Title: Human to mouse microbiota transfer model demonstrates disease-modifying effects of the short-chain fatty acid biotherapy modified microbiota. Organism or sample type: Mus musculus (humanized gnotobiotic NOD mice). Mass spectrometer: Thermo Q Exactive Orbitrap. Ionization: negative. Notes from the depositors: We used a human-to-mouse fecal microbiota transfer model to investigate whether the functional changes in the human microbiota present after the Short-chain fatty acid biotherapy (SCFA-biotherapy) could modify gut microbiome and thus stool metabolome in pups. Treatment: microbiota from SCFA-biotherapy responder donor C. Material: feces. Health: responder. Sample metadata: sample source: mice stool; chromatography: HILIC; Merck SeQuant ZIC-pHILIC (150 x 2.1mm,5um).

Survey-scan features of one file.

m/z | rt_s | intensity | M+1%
423.3478 | 188 | 1.3e6 | -
496.3539 | 188 | 1.0e6 | -
96.9694 | 188 | 5.6e5 | -
96.9598 | 188 | 3.6e5 | -
593.4772 | 189 | 2.0e6 | -
591.4623 | 189 | 1.4e6 | -
468.3045 | 189 | 7.4e5 | -
463.2593 | 189 | 5.6e5 | -
440.3172 | 189 | 5.0e5 | -
439.3787 | 190 | 2.4e6 | -
574.4511 | 190 | 2.2e6 | -
381.3369 | 190 | 2.2e6 | -
463.2887 | 190 | 2.1e6 | -
575.4650 | 190 | 1.7e6 | 33
551.3355 | 190 | 1.7e6 | -
639.4957 | 190 | 1.6e6 | -
653.5102 | 190 | 1.5e6 | -
573.4518 | 190 | 1.5e6 | -
437.3631 | 190 | 1.3e6 | -
565.3488 | 190 | 1.2e6 | -
397.3315 | 190 | 9.6e5 | -
602.4435 | 190 | 8.7e5 | -
446.3343 | 190 | 8.2e5 | -
315.6427 | 190 | 8.0e5 | -
425.3628 | 190 | 2.2e6 | -
538.3212 | 190 | 1.5e6 | -
489.2756 | 190 | 1.4e6 | -
415.3573 | 190 | 1.3e6 | -
336.6300 | 190 | 8.6e5 | -
564.3373 | 191 | 1.5e6 | -
294.2197 | 191 | 1.5e6 | -
429.3725 | 191 | 1.4e6 | -
333.2792 | 191 | 1.3e6 | -
278.7264 | 191 | 1.0e6 | -
549.3196 | 192 | 2.1e6 | -
535.3038 | 192 | 1.3e6 | -
297.2794 | 193 | 2.4e6 | -
445.3314 | 194 | 3.0e6 | -
496.3130 | 194 | 2.0e6 | -
566.3506 | 195 | 2.9e6 | -
